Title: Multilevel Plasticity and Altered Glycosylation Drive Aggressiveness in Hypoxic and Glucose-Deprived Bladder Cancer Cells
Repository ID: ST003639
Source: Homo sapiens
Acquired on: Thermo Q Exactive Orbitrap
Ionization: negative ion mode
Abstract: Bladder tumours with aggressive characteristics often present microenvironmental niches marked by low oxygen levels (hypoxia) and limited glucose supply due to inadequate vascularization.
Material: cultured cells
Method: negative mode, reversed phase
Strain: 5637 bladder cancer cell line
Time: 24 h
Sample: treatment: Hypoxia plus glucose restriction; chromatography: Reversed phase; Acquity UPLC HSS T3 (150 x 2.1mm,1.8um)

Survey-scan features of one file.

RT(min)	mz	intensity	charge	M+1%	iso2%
0.63	266.8860	1.1e5	-	-	-
0.63	294.8802	1.1e5	-	-	-
0.63	290.9350	9.3e4	-	-	-
0.63	185.8781	6.5e4	-	-	-
0.63	379.8215	6.2e4	-	-	-
0.63	181.8980	5.5e4	-	-	-
0.63	237.8885	5.2e4	-	-	-
0.66	159.9789	5.6e5	-	-	-
0.66	276.9148	5.2e5	1	15	-
0.66	130.9829	4.7e5	-	-	-
0.66	148.9492	4.5e5	-	-	-
0.66	213.8878	4.3e5	-	-	-
0.66	125.8724	3.5e5	-	-	-
0.66	272.9600	3.4e5	-	-	-
0.66	164.9345	3.4e5	-	-	-
0.66	304.9094	3.1e5	-	-	-
0.66	211.9083	3.1e5	-	-	-
0.66	114.9878	2.8e5	-	-	-
0.66	256.8940	2.6e5	-	-	-
0.66	216.8893	2.4e5	-	-	-
0.66	306.9386	2.4e5	-	-	-
0.66	241.9114	2.3e5	-	-	-
0.66	219.8457	2.2e5	-	-	-
0.66	150.9464	2.1e5	-	-	-
0.66	242.8880	1.9e5	-	-	-
0.66	265.8783	1.9e5	-	-	-
0.66	321.9000	1.9e5	-	-	-
0.66	136.8715	1.8e5	-	-	-
0.66	354.8924	1.8e5	-	-	-
0.66	236.9689	1.7e5	-	-	-
0.66	208.9611	1.5e5	-	-	-
0.66	237.9082	1.5e5	-	-	-
0.66	221.8428	1.4e5	-	-	-
0.66	219.8628	1.4e5	-	-	-
0.66	163.8465	1.4e5	-	-	-
0.66	405.8654	1.3e5	-	-	-
0.66	134.8745	1.3e5	-	-	-
0.66	325.8897	1.2e5	-	-	-
0.66	255.8229	1.2e5	-	-	-
0.66	210.9407	1.1e5	-	-	-
0.66	267.8753	8.7e4	-	-	-
0.66	180.8618	8.2e4	-	-	-
0.66	246.8648	8.2e4	-	-	-
0.66	244.8851	7.0e4	-	-	-
0.66	294.8939	7.0e4	-	-	-
0.66	233.8800	5.1e4	-	-	-
0.68	123.0080	5.7e4	-	-	-
0.70	122.9864	3.9e5	-	-	-
0.70	247.9243	3.7e5	-	-	-
0.70	343.8947	2.7e5	-	-	-
0.70	235.9609	2.5e5	-	-	-
0.70	363.8942	1.6e5	-	-	-
0.70	372.9894	5.6e4	-	-	-
0.72	265.9514	6.0e5	-	-	-
0.72	164.9471	5.0e5	-	-	-
0.72	325.9075	3.8e5	-	-	-
0.72	257.9197	3.7e5	-	-	-
0.72	190.9752	2.9e5	-	-	-
0.72	218.9705	2.6e5	-	-	-
0.72	131.0818	1.9e5	-	-	-
0.72	296.9512	1.1e5	-	-	-
0.72	337.8923	9.2e4	-	-	-
0.74	322.9053	5.3e5	-	-	-
0.74	734.8311	4.9e5	-	-	-
0.74	650.8699	4.5e5	-	-	-
0.74	326.9511	3.0e5	-	-	-
0.74	417.0492	2.7e5	-	-	-
0.74	241.0923	2.2e5	-	-	-
0.74	155.0263	9.1e4	-	-	-
0.76	173.1041	4.1e5	-	-	-
0.76	222.0498	2.4e5	-	-	-
0.76	342.8783	2.2e5	-	-	-
0.81	134.8644	5.3e5	-	-	-
0.81	154.0616	3.8e5	-	-	-
0.83	286.8201	6.0e5	-	-	-
0.83	322.0457	5.9e5	-	-	-
0.83	344.7790	5.7e5	-	-	-
0.83	236.8662	5.5e5	-	-	-
0.83	301.9257	4.9e5	-	-	-
0.83	453.9130	4.9e5	-	-	-
0.83	294.8254	4.7e5	-	-	-
0.83	195.0513	4.3e5	-	-	-
0.83	331.9306	4.2e5	-	-	-
0.83	392.8026	4.2e5	-	-	-
0.83	126.0024	4.1e5	-	-	-
0.83	277.0338	4.0e5	-	-	-
0.83	292.8284	3.9e5	-	-	-
0.83	348.7733	3.8e5	-	-	-
0.83	248.8640	3.7e5	-	-	-
0.83	348.9447	3.3e5	-	-	-
0.83	347.9434	3.2e5	-	-	-
0.83	289.0338	3.1e5	-	-	-
0.83	230.8581	2.9e5	-	-	-
0.83	334.9292	2.5e5	-	-	-
0.83	339.9925	2.5e5	-	-	-
0.83	350.9417	2.4e5	-	-	-
0.83	114.0187	2.2e5	-	-	-
0.83	290.8143	2.2e5	-	-	-
0.83	362.9604	2.1e5	-	-	-
0.83	336.9260	1.9e5	-	-	-
0.83	288.9683	1.4e5	-	-	-
0.83	338.7132	1.2e5	-	-	-
0.85	390.8055	5.9e5	-	-	-
0.85	286.9714	5.8e5	-	-	-
0.85	288.8173	5.8e5	-	-	-
0.85	662.1037	5.7e5	-	-	-
0.85	313.0452	5.5e5	-	-	-
0.85	228.8613	5.1e5	-	-	-
0.85	195.8856	4.8e5	-	-	-
0.85	216.8813	4.7e5	-	-	-
0.85	197.8357	4.6e5	-	-	-
0.85	385.9649	4.3e5	-	-	-
0.85	256.8772	4.3e5	-	-	-
0.85	172.8991	4.0e5	-	-	-
0.85	290.8615	4.0e5	-	-	-
0.85	348.8208	3.6e5	-	-	-
0.85	343.9958	3.6e5	-	-	-
0.85	457.9549	3.4e5	-	-	-
0.85	350.8178	3.2e5	-	-	-
0.85	160.0611	3.1e5	-	-	-
0.85	323.9641	3.1e5	-	-	-
0.85	199.8788	3.0e5	-	-	-
0.85	366.0581	3.0e5	-	-	-
0.85	363.9829	2.8e5	-	-	-
0.85	199.8332	2.6e5	-	-	-
0.85	316.0131	2.5e5	-	-	-
0.85	407.9463	2.5e5	-	-	-
0.85	399.9955	2.4e5	-	-	-
0.85	211.0012	2.1e5	-	-	-
0.85	110.9843	2.1e5	-	-	-
0.85	197.7815	2.0e5	-	-	-
0.85	452.8059	1.8e5	-	-	-
0.85	230.0075	1.8e5	-	-	-
0.85	300.0497	1.6e5	-	-	-
0.85	368.8899	1.0e5	-	-	-
0.86	199.7952	5.6e5	-	-	-
0.86	540.0553	5.3e5	-	-	-
0.86	259.0232	4.3e5	-	-	-
0.86	138.9140	4.0e5	-	-	-
0.86	261.8059	3.9e5	-	-	-
0.86	698.0812	3.9e5	-	-	-
0.86	208.9844	1.4e5	-	-	-
0.89	302.0524	5.8e5	-	-	-
0.89	115.0028	5.4e5	-	-	-
0.89	365.0513	5.2e5	-	-	-
0.89	223.8316	5.0e5	-	-	-
0.89	190.9730	4.1e5	-	-	-
0.89	129.0185	4.0e5	-	-	-
0.89	252.9738	3.6e5	-	-	-
0.89	342.0450	3.1e5	-	-	-
0.89	378.0138	3.1e5	-	-	-
0.89	352.8614	3.0e5	-	-	-
0.89	380.0017	2.7e5	-	-	-
0.89	199.7286	2.4e5	-	-	-
0.89	199.7923	2.2e5	-	-	-
0.89	456.8481	2.2e5	-	-	-
0.89	319.8122	2.1e5	-	-	-
0.89	180.0662	2.0e5	-	-	-
0.89	396.8443	1.8e5	-	-	-
0.89	212.8572	1.7e5	-	-	-
0.89	410.8214	1.5e5	-	-	-
0.89	199.7896	1.3e5	-	-	-
0.89	384.9026	1.2e5	-	-	-
0.91	199.7971	5.3e5	-	-	-
0.91	160.9168	4.2e5	-	-	-
0.91	282.7989	3.4e5	-	-	-
0.91	252.9057	3.4e5	-	-	-
0.91	202.9095	3.0e5	-	-	-
0.91	434.8656	2.8e5	-	-	-
0.91	326.9898	2.4e5	-	-	-
0.91	412.8833	2.0e5	-	-	-
0.91	338.7608	1.8e5	-	-	-
0.91	362.7401	1.7e5	-	-	-
0.91	292.8586	1.4e5	-	-	-
0.91	254.9028	1.4e5	-	-	-
0.91	310.8647	1.2e5	-	-	-
0.91	330.8805	1.1e5	-	-	-
0.93	130.8884	5.7e5	-	-	-
0.93	264.8292	5.4e5	-	-	-
0.93	192.8812	5.3e5	-	-	-
0.93	197.7326	5.2e5	-	-	-
0.93	394.8474	5.1e5	-	-	-
0.93	132.9217	5.0e5	-	-	-
0.93	266.8263	4.7e5	-	-	-
0.93	342.8024	3.6e5	-	-	-
0.93	262.7847	3.2e5	-	-	-
0.93	204.8250	3.2e5	-	-	-
0.93	250.8608	3.2e5	-	-	-
0.93	280.8019	3.0e5	-	-	-
0.93	344.7993	2.9e5	-	-	-
0.93	223.8428	2.7e5	-	-	-
0.93	230.8493	2.7e5	-	-	-
0.93	202.8281	2.6e5	-	-	-
0.93	220.7980	2.6e5	-	-	-
0.93	260.7875	2.4e5	-	-	-
0.93	190.8925	2.3e5	-	-	-
0.93	132.8855	2.2e5	-	-	-
0.93	404.8031	2.1e5	-	-	-
0.93	302.7841	2.1e5	-	-	-
0.93	192.8895	2.1e5	-	-	-
0.93	148.8907	2.1e5	-	-	-
0.93	340.7579	2.1e5	-	-	-
0.93	218.8011	2.0e5	-	-	-
0.93	195.8262	1.9e5	-	-	-
0.93	324.7851	1.8e5	-	-	-
0.93	210.8641	1.8e5	-	-	-
0.93	270.8679	1.7e5	-	-	-
0.93	304.7810	1.6e5	-	-	-
0.93	281.8018	1.6e5	-	-	-
0.93	268.8232	1.5e5	-	-	-
0.93	400.7615	1.4e5	-	-	-
0.93	279.8048	1.4e5	-	-	-
0.93	341.8051	1.2e5	-	-	-
0.93	138.9538	1.1e5	-	-	-
0.95	174.9146	4.6e5	-	-	-
0.95	228.8522	4.5e5	-	-	-
0.95	326.8297	4.3e5	-	-	-
0.95	286.8403	3.5e5	-	-	-
0.95	98.9728	3.1e5	-	-	-
0.95	306.8254	3.0e5	-	-	-
0.95	125.0001	2.9e5	-	-	-
0.95	328.8267	2.8e5	-	-	-
0.95	142.9745	2.6e5	-	-	-
0.95	292.9243	2.6e5	-	-	-
0.95	283.8464	2.1e5	-	-	-
0.95	226.8365	2.1e5	-	-	-
0.95	386.7855	1.9e5	-	-	-
0.95	130.9565	1.8e5	-	-	-
0.95	402.7584	1.7e5	-	-	-
0.95	286.8113	1.6e5	-	-	-
0.95	322.7882	1.5e5	-	-	-
0.95	258.8743	1.5e5	-	-	-
0.95	112.9582	1.4e5	-	-	-
0.95	170.8928	1.3e5	-	-	-
0.95	221.9030	1.2e5	-	-	-
0.95	360.7430	1.1e5	-	-	-
0.95	232.8735	1.1e5	-	-	-
0.97	268.8709	5.4e5	-	-	-
0.97	87.0077	3.8e5	-	-	-
0.97	404.0432	3.1e5	-	-	-
0.97	254.8817	2.3e5	-	-	-
0.97	388.8306	2.0e5	-	-	-
0.97	565.0496	1.8e5	-	-	-
0.97	288.8080	1.8e5	-	-	-
0.97	330.8713	1.7e5	-	-	-
0.97	290.8526	1.3e5	-	-	-
0.97	434.8537	1.1e5	-	-	-
0.99	98.9549	5.1e5	-	-	-
0.99	216.9101	5.0e5	-	-	-
0.99	336.8788	4.8e5	-	-	-
0.99	290.9686	4.3e5	-	-	-
0.99	156.9154	4.1e5	-	-	-
0.99	117.0185	3.8e5	-	-	-
0.99	194.9374	3.7e5	-	-	-
0.99	314.8968	3.7e5	-	-	-
0.99	274.8786	3.7e5	-	-	-
0.99	284.8340	3.0e5	-	-	-
0.99	606.0761	2.7e5	-	-	-
0.99	130.0865	1.9e5	-	-	-
0.99	296.8603	1.9e5	-	-	-
0.99	290.8435	1.8e5	-	-	-
0.99	252.8932	1.7e5	-	-	-
0.99	116.0708	1.6e5	-	-	-
0.99	198.9080	1.5e5	-	-	-
0.99	236.8566	1.4e5	-	-	-
0.99	228.8428	1.3e5	-	-	-
0.99	251.9804	1.2e5	-	-	-
0.99	218.9047	1.2e5	-	-	-
0.99	358.8611	1.1e5	-	-	-
0.99	148.9795	1.0e5	-	-	-
0.99	210.9316	8.5e4	-	-	-
0.99	218.9150	7.2e4	-	-	-
1.01	234.8600	1.9e5	-	-	-
1.01	188.8531	1.9e5	-	-	-
1.01	244.8248	1.6e5	-	-	-
1.01	176.9002	1.6e5	-	-	-
1.01	145.0500	1.4e5	-	-	-
1.01	268.8616	1.4e5	-	-	-
1.01	194.9277	1.3e5	-	-	-
1.01	185.8686	1.3e5	-	-	-
1.01	280.0272	1.3e5	-	-	-
1.01	212.8776	1.3e5	-	-	-
1.01	206.8607	1.2e5	-	-	-
1.01	232.8934	1.2e5	-	-	-
1.01	238.9013	9.6e4	-	-	-
1.01	204.9069	9.5e4	-	-	-
1.01	364.7747	8.2e4	-	-	-
1.01	302.7746	8.1e4	-	-	-
1.03	186.8560	5.4e5	-	-	-
1.03	164.9471	2.8e5	-	-	-
1.03	216.8991	2.8e5	-	-	-
1.03	138.9202	2.2e5	-	-	-
1.03	140.9173	1.8e5	-	-	-
1.03	181.9377	1.5e5	-	-	-
1.03	218.8957	1.5e5	-	-	-
1.03	162.8163	1.3e5	-	-	-
1.03	178.9204	9.9e4	-	-	-
1.03	97.9585	8.2e4	-	-	-
1.03	305.8179	8.1e4	-	-	-
1.03	221.9263	7.9e4	-	-	-
1.03	98.9634	7.6e4	-	-	-
1.03	114.0552	7.6e4	-	-	-
1.05	140.9534	4.3e5	-	-	-
1.05	121.9432	3.6e5	-	-	-
1.05	174.9466	3.6e5	-	-	-
1.05	306.8160	2.5e5	-	-	-
1.05	256.8227	2.1e5	-	-	-
1.05	179.0560	1.7e5	-	-	-
1.05	244.8152	1.7e5	-	-	-
1.05	255.2335	1.6e5	-	-	-
1.05	174.9049	1.5e5	-	-	-
1.05	195.8388	1.1e5	-	-	-
1.05	246.8219	9.1e4	-	-	-
1.07	170.9459	3.3e5	-	-	-
1.07	258.8197	2.1e5	-	-	-
1.07	253.8274	1.9e5	-	-	-
1.07	261.8139	1.3e5	-	-	-
1.07	173.8851	1.2e5	-	-	-
1.07	222.9161	1.1e5	-	-	-
1.07	218.9315	1.0e5	-	-	-
1.07	152.0348	9.8e4	-	-	-
1.07	246.8125	9.1e4	-	-	-
1.07	197.7843	8.7e4	-	-	-
1.07	246.9270	8.5e4	-	-	-
1.07	186.9296	7.6e4	-	-	-
1.07	254.8442	6.8e4	-	-	-
1.10	181.9470	3.1e5	-	-	-
1.10	253.8615	2.2e5	-	-	-
1.10	251.8642	2.1e5	-	-	-
1.10	220.8536	2.1e5	-	-	-
1.10	171.8885	2.1e5	-	-	-
1.10	224.8831	8.4e4	-	-	-
1.10	197.8407	8.1e4	-	-	-
1.10	158.8923	8.0e4	-	-	-
1.10	233.8893	7.2e4	-	-	-
1.10	206.8440	6.9e4	-	-	-
1.12	223.8223	1.0e5	-	-	-
1.12	232.9447	9.6e4	-	-	-
1.12	305.8082	9.4e4	-	-	-
1.12	195.7401	8.5e4	-	-	-
1.12	303.9222	8.4e4	-	-	-
1.12	225.8289	6.3e4	-	-	-
1.12	172.1419	6.1e4	-	-	-
1.14	181.8386	5.4e5	-	-	-
1.14	165.8435	5.3e5	-	-	-
1.14	142.9506	1.3e5	-	-	-
1.14	221.8256	1.3e5	-	-	-
1.14	175.8493	1.3e5	-	-	-
1.14	299.8514	1.1e5	-	-	-
1.14	312.8135	8.5e4	-	-	-
1.14	244.8984	7.5e4	-	-	-
1.14	316.8752	7.4e4	-	-	-
1.14	180.9462	5.7e4	-	-	-
1.16	211.8310	4.9e5	-	-	-
1.16	231.8637	4.8e5	-	-	-
1.16	206.8396	3.1e5	-	-	-
1.16	208.8368	2.8e5	-	-	-
1.16	169.8737	2.0e5	-	-	-
1.16	254.8538	1.8e5	-	-	-
1.16	248.8879	1.7e5	-	-	-
1.16	185.8780	1.6e5	-	-	-
1.16	233.8606	1.5e5	-	-	-
1.16	171.8708	1.5e5	-	-	-
1.16	203.8686	1.4e5	-	-	-
1.16	222.8504	1.3e5	-	-	-
1.16	238.8810	1.1e5	-	-	-
1.16	197.7358	1.0e5	-	-	-
1.16	159.8546	1.0e5	-	-	-
1.16	222.8860	1.0e5	-	-	-
1.16	120.8980	9.8e4	-	-	-
1.16	171.9041	9.1e4	-	-	-
1.16	183.8866	8.8e4	-	-	-
1.16	247.9241	8.6e4	-	-	-
1.16	261.8933	8.4e4	-	-	-
1.16	279.7675	8.2e4	-	-	-
1.16	223.8396	7.9e4	-	-	-
1.16	208.9413	7.8e4	-	-	-
1.16	256.8509	7.3e4	-	-	-
1.16	128.9588	6.9e4	-	-	-
1.16	300.9031	5.8e4	-	-	-
1.18	265.8518	5.9e5	-	-	-
1.18	143.8831	3.3e5	-	-	-
1.18	219.8628	2.9e5	-	-	-
1.18	169.9071	2.9e5	-	-	-
1.18	191.8675	2.9e5	-	-	-
1.18	213.8971	2.6e5	-	-	-
1.18	312.7397	1.9e5	-	-	-
1.18	309.8804	1.4e5	-	-	-
1.18	129.8665	1.4e5	-	-	-
1.18	248.9100	1.2e5	-	-	-
1.18	326.9044	7.7e4	-	-	-
1.18	195.8975	7.4e4	-	-	-
1.18	263.8906	6.2e4	-	-	-
1.20	124.8904	3.9e5	-	-	-
1.20	314.7367	2.0e5	-	-	-
1.20	145.8802	2.0e5	-	-	-
1.20	212.9387	1.7e5	-	-	-
1.20	153.9119	1.6e5	-	-	-
1.20	196.9438	1.3e5	-	-	-
1.20	277.7705	9.5e4	-	-	-
